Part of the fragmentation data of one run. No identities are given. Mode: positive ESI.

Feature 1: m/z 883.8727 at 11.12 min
747.5001,100
748.5008,61
455.3126,46
226.9504,32
749.5067,21
337.1312,13
362.9298,12
469.2838,11
881.6143,11
471.0986,10
155.1455,10
583.8682,10
881.7669,10
313.2479,9

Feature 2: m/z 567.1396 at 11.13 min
226.9503,100
362.9247,81
430.9108,31
158.9621,25
294.9395,24
530.5277,18
565.3383,17
564.8776,12
159.9678,12
249.2009,11
184.8934,11
565.3701,11
240.8444,11
361.9300,10

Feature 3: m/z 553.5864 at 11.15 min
497.2779,100
498.2836,39
508.5451,31
551.3534,28
551.6302,16
550.6279,15
441.2125,15
509.5512,10
499.2841,9
226.9499,9
353.0529,8
298.3484,7
216.9294,6
305.1602,6

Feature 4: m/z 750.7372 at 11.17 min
709.3806,100
710.3835,52
711.3804,45
712.3845,16
747.5035,6
748.5063,6
713.3788,5
447.9033,4

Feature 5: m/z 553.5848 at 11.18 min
497.2783,100
551.3563,56
508.5424,38
551.6345,32
550.6213,20
498.2791,18
551.8168,14
550.3616,13
214.1550,12
499.2791,11
226.9496,9
520.5739,9
357.1515,9
254.1464,8

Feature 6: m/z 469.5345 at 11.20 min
265.9581,100
226.9485,72
172.1114,45
330.2570,45
195.1424,44
356.1039,41
116.0513,41
117.0522,41
268.0345,40
467.2618,40
200.8589,37
200.9745,37
331.2014,37
466.3146,37

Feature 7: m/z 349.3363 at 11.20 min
347.2550,100
129.9922,67
310.1832,53
214.1263,51
227.1187,50
258.2677,48
307.0969,48
346.2463,45
178.9906,43
265.9691,43
213.0156,42
347.2095,42
216.9215,40

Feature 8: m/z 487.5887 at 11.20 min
485.2896,100
485.7857,65
484.3104,27
417.1667,25
210.1275,21
218.9333,21
417.2723,20
188.0595,20
216.9182,20
485.3754,20
389.2220,19
158.9637,19
280.0943,18
422.8833,18

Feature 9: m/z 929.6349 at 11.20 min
226.9494,100
510.5688,54
469.3269,50
487.3714,39
371.1048,33
860.5444,32
859.1713,31
442.2914,31
498.9026,31
321.8721,30
311.2985,29
473.8462,29
379.9260,28
439.5030,28

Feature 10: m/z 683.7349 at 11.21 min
345.1661,100
481.8747,77
681.3925,77
226.9470,68
613.2797,65
243.9331,63
681.4310,63
311.3055,62
106.9501,61
498.8937,61
301.2226,59
258.8723,58
335.8777,58
638.7203,58

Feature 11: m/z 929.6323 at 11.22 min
226.9525,100
510.5545,36
372.1002,34
355.0691,32
362.9208,30
867.7518,22
487.3618,22
158.9653,19
927.2006,19
926.2764,18
425.3667,17
373.1047,17
509.2662,17
926.7947,17

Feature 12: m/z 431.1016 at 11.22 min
226.9508,100
311.2919,24
429.3182,24
158.9640,12
428.2846,11
227.9506,9
118.9781,8
363.1596,8
294.9370,7
316.1690,7
227.0760,7
141.1298,6
167.0299,6
210.0671,6

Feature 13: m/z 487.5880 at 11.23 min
485.2859,100
485.7881,64
485.3922,41
214.0770,30
275.2080,28
419.2258,27
453.2950,27
147.0861,26
226.9502,26
485.2450,25
193.9382,23
360.3178,23
385.2018,23
485.7063,23

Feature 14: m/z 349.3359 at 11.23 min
347.2528,100
216.9214,58
347.1973,56
347.3013,56
160.1318,54
293.2038,52
267.2461,50
188.1252,49
122.0928,48

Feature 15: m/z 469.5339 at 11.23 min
172.1128,100
467.3167,80
265.9605,76
200.9624,61
427.2810,60
197.9765,52
467.8158,50
150.0373,48
212.2354,48
466.3280,48
385.1900,44
428.2909,44
286.0345,43
467.3895,41

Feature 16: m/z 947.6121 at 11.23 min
945.1935,100
226.9496,89
441.3002,55
438.5085,42
430.9107,38
442.2965,37
543.1096,36
433.0746,35
541.1157,28
902.3250,28
434.0819,26
456.2904,25
336.9165,25
676.2646,24

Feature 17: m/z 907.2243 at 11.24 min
226.9487,100
158.9639,25
904.5698,24
634.8817,23
903.5671,23
702.8580,21
770.8501,18
362.9267,16
107.9650,13
498.9075,13
773.5128,12
495.2879,11
432.9131,10
447.9018,10

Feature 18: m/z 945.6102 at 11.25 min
226.9498,100
441.2921,75
438.4969,61
809.8558,50
265.9651,45
270.9783,44
311.9454,40
634.9009,38
469.3366,34
353.9079,30
387.1688,30
790.2706,29
172.1085,28
651.8771,28

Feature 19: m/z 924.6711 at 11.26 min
355.0687,100
922.0052,51
226.9483,49
356.0688,45
429.0876,41
415.0380,40
445.1172,37
446.1088,33
223.0605,32
282.0514,28
341.0178,28
922.9972,27
299.0627,26
923.0428,25

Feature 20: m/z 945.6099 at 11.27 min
441.2939,100
226.9509,82
294.9452,46
438.4980,46
265.9559,45
537.9413,45
150.1229,37
399.1933,37
439.4959,37
567.3059,37
405.1302,36
261.9199,35
715.7596,35
406.8580,35

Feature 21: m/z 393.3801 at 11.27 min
158.9616,100
226.9493,87
391.1174,67
393.3792,60
332.3511,57
391.1797,56
196.1392,54
321.2237,48
189.0819,45

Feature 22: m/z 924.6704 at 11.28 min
355.0692,100
922.0063,96
226.9529,77
299.0599,62
371.0974,55
445.1142,49
281.0462,43
429.0879,33
285.0056,32
372.1010,30
265.9555,25
442.2991,24
356.0713,23
515.8876,21

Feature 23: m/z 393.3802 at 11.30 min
158.9618,100
226.9522,79
391.3264,65
200.1076,52
355.7336,49
321.1563,41
391.1826,40
351.1591,39
149.0159,38
172.1088,38
325.1479,36
391.2280,34

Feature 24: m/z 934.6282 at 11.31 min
931.2277,100
932.2277,100
226.9532,58
930.2269,40
158.9637,13
309.2811,11
865.6227,11
799.5280,10
167.0130,10
456.8445,10
469.3374,8
494.5767,8
700.8603,8
266.2850,8

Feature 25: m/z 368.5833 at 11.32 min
227.1348,100
245.0674,98
201.0489,92
232.9799,92
325.1300,92
334.1896,90
366.3033,84
132.9905,80
249.1928,80
324.3305,75
300.9754,73
304.8155,73
282.2775,71

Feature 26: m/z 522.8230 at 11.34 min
232.9771,100
270.2776,82
520.5887,81
455.3139,78
521.3121,65
520.5429,63
286.3233,59
313.9773,56
457.2832,55
269.3101,54
244.0875,53
270.3096,53
483.3371,53
465.5141,52

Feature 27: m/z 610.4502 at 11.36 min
355.0689,100
371.1009,39
356.0684,33
281.0523,32
221.0851,30
357.0657,29
299.0597,29
266.9993,27
285.0088,26
239.0961,25
149.0434,19
282.0530,14
341.0178,13
415.0299,13

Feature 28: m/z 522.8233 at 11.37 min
521.3139,100
455.3086,83
520.3156,74
519.3307,67
226.9503,55
271.3311,43
519.8459,43
519.2972,42
175.9511,41
520.8231,41
184.8950,40
216.9222,40
298.3520,40
439.1959,39

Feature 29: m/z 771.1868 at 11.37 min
226.9519,100
158.9630,73
498.9032,42
430.9160,38
566.8875,23
634.8788,17
265.9669,16
362.9294,15
347.2218,12
676.8406,11
296.0252,10
165.0185,10
451.5060,10
458.9431,10

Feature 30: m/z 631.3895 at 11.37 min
158.9616,100
430.9111,95
362.9278,86
226.9524,67
498.9064,38
629.5806,25
628.3735,23
122.0989,22
451.3876,21
598.9077,18
233.0039,18
628.9001,18
182.1486,17
294.9377,17

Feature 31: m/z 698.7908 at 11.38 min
226.9491,100
311.2907,32
158.9654,25
430.9110,24
498.8976,24
566.8889,22
696.6458,22
362.9224,14
532.8834,10
270.9740,9
576.6179,9
634.8729,9
630.1182,8
695.9224,8

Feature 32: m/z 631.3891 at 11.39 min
226.9506,100
362.9296,60
430.9142,34
158.9635,32
122.0944,20
595.3616,17
136.1151,15
456.1553,15
609.0957,15
252.8742,14
389.2939,14
629.5155,14
327.8760,14
525.2852,14

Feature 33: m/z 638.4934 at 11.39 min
226.9522,100
362.9249,47
430.9121,46
255.2367,46
283.2626,39
158.9658,38
265.9579,35
232.9774,34
569.3130,34
447.9237,34
636.4479,33
540.3528,28
130.1605,27
108.0810,24

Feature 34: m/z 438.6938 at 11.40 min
285.1120,100
301.1406,95
300.9630,89
313.1240,86
342.1465,84
371.1638,84
181.9606,80
243.9377,80
372.1730,79
432.0493,77
359.3184,73
300.9922,70
305.1797,70
263.0932,68

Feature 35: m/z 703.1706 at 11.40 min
226.9510,100
430.9136,47
362.9281,42
699.4905,26
158.9657,24
498.8945,24
566.8983,22
698.9827,22
371.1545,13
130.1650,13
700.0002,13
289.1189,12
345.1633,12
294.9364,10

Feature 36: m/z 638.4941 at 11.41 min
362.9271,100
283.2658,98
226.9519,80
636.1086,75
430.9146,70
635.1038,65
569.3108,60
498.9000,57
158.9650,45
507.1298,43
636.4274,42
570.3281,36
638.4989,31
294.9356,31

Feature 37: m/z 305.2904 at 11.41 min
212.2373,100
207.1399,77
303.1891,62
239.1672,57
277.1302,54
285.8354,49
303.1155,47

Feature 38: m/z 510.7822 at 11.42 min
508.5469,100
256.2606,24
470.3374,19
441.3016,19
507.3329,17
469.3301,16
442.3084,13
508.3306,12
493.5559,12
507.8014,12
492.5583,12
509.2550,10
471.1036,9
130.1631,9

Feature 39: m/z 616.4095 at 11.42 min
613.1830,100
358.0683,97
357.0687,90
614.1788,85
359.0660,50
226.9524,46
282.0500,46
355.0680,38
285.0183,28
404.9861,28
356.0737,27
149.0440,26
269.0016,24
301.0590,24

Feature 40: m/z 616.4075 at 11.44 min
614.1799,100
613.1823,72
613.3397,64
357.0674,59
356.0677,56
226.9515,53
283.0486,44
359.0620,36
614.3459,32
241.0880,29
287.0028,29
223.0790,27
301.0622,27
419.0369,25

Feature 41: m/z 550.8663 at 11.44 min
508.5437,100
481.2656,63
482.2632,45
240.2670,38
282.3146,32
296.3068,31
515.3075,31
129.9907,30
215.0995,29
548.3665,29
226.2544,27
270.9944,26
348.0500,26
518.3470,25

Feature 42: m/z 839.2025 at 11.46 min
226.9504,100
158.9666,22
566.8917,19
634.8809,15
702.8668,15
362.9224,15
498.9031,12
305.1740,9
836.6472,9
430.9183,9
770.8573,9
771.4809,9
200.9590,8
499.9064,8

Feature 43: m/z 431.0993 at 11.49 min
226.9497,100
158.9636,25
311.2932,16
429.2743,15
429.3253,11
429.2287,10
177.1216,8
294.9413,8
161.0107,7
312.2928,7
429.3696,7
303.0817,7
164.1308,6
182.8910,6

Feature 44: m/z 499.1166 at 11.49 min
226.9526,100
362.9280,33
158.9632,27
496.5364,21
455.3130,19
294.9379,13
496.3139,13
497.4272,13
275.1700,12
430.9133,12
497.5454,12
456.3175,10
254.2804,9
457.1476,8

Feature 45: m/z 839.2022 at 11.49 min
226.9513,100
702.8713,36
566.8882,35
430.9189,21
634.8781,21
362.9239,17
771.4865,16
289.0334,16
837.5881,15
150.1272,14
431.9286,13
709.3839,13
339.1550,12
770.8565,12

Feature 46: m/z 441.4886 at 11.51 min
438.5018,100
439.5151,50
371.1652,49
401.2758,47
218.9344,44
169.1618,40
165.0903,35
315.1462,35
374.1010,34
338.2829,31
372.1678,31
327.1529,29
341.1946,28
355.6664,28

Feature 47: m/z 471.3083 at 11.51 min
469.3287,100
172.1147,57
469.3867,26
265.9636,23
468.2867,23
116.0518,20
162.0395,19
468.1231,17
266.9708,17
288.0341,17
336.9245,16
218.0786,16
173.1141,16
258.8896,16

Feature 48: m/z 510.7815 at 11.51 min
508.5417,100
469.3279,47
441.2960,45
473.1006,31
508.3643,26
442.3053,23
188.9865,20
492.5477,20
507.7958,19
508.3319,19
464.5159,18
471.1107,17
507.3105,17
508.2525,17

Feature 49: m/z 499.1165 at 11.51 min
226.9521,100
294.9388,41
455.3127,24
496.5477,20
496.3293,17
158.9626,15
227.9545,15
362.9240,14
456.3215,14
497.5484,13
388.8708,13
363.9271,12
143.0925,12
231.1070,11

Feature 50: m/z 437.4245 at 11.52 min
184.8877,100
389.1808,92
285.0857,89
305.1664,87
133.0892,81
348.1164,77
383.2922,77
435.3482,76
187.0741,73
298.9769,71
411.1238,69
188.9892,68
265.1372,66
300.9609,65

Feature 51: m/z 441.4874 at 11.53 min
438.4984,100
439.2279,52
439.5052,41
371.1637,41
312.2909,35
188.0823,33
167.0101,32
438.2396,31
439.3259,30
185.9031,28
315.1605,26
430.2986,26
305.1735,25
439.1489,25

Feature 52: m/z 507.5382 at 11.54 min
437.2366,100
505.3341,96
256.2554,90
282.3076,87
469.3294,80
226.9619,79
150.1281,77
439.1480,75
441.2961,72
421.0913,68
210.1170,67
365.2570,63
391.1891,61
440.9413,60

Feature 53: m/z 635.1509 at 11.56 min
226.9502,100
430.9143,93
362.9247,63
158.9635,42
633.1172,41
363.9381,31
633.5150,31
632.1103,28
294.9439,21
431.9407,19
633.4087,19
215.0745,18
227.9725,17
632.4935,17

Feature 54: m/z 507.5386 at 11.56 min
441.3014,100
256.2636,58
505.3471,58
443.3012,55
505.2585,49
469.3350,48
436.9444,44
149.0260,43
505.1601,42
262.1011,40
226.9523,38
442.3020,38
493.5608,38
202.9211,38

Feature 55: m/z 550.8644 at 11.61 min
508.5480,100
298.3419,91
481.2566,77
492.5603,68
130.1590,64
549.3263,55
199.0910,53
504.2361,52
219.0648,51
521.3241,46
226.9531,42
270.3193,42
189.0884,41
241.9482,41

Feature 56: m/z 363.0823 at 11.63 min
226.9502,100
158.9636,45
160.9677,6
360.2387,6
151.0952,6
361.2277,5
360.3574,5
361.1424,5
306.1444,4
151.1294,4
227.9545,4
361.2936,4

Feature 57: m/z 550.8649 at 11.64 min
481.2590,100
492.5485,89
130.1577,61
215.0282,47
291.1548,47
200.9533,43
548.8615,42
464.5065,41
275.1997,40
548.6093,40
151.1074,37
254.2850,36
375.1914,36
239.1274,35

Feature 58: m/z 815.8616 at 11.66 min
749.5157,100
362.9225,91
750.5157,88
150.1255,85
813.7256,63
265.9631,56
226.9503,53
608.8771,49
270.9828,47
528.8820,47
598.4019,47
813.6296,44
268.0842,43
233.0806,42

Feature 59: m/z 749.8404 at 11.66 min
709.3820,100
710.3827,40
711.3807,32
469.2747,25
430.9121,21
712.3851,21
158.9597,16
521.3105,12
197.9777,12
226.9510,11
747.5552,11
679.6046,10
656.3019,10
657.0820,10

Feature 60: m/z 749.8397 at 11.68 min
469.2748,100
709.3810,74
710.3888,62
711.3821,34
521.3076,30
226.9492,28
522.3118,24
430.9142,21
285.2401,18
644.4507,18
243.0916,17
684.4380,16
712.3909,16
239.1495,14

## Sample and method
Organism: Cyanobacteria
MS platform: maXis
Preparation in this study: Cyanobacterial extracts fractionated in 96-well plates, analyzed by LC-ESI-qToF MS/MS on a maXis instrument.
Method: LC-ESI-qToF MS/MS, maXis
Data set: Cyanobacteria
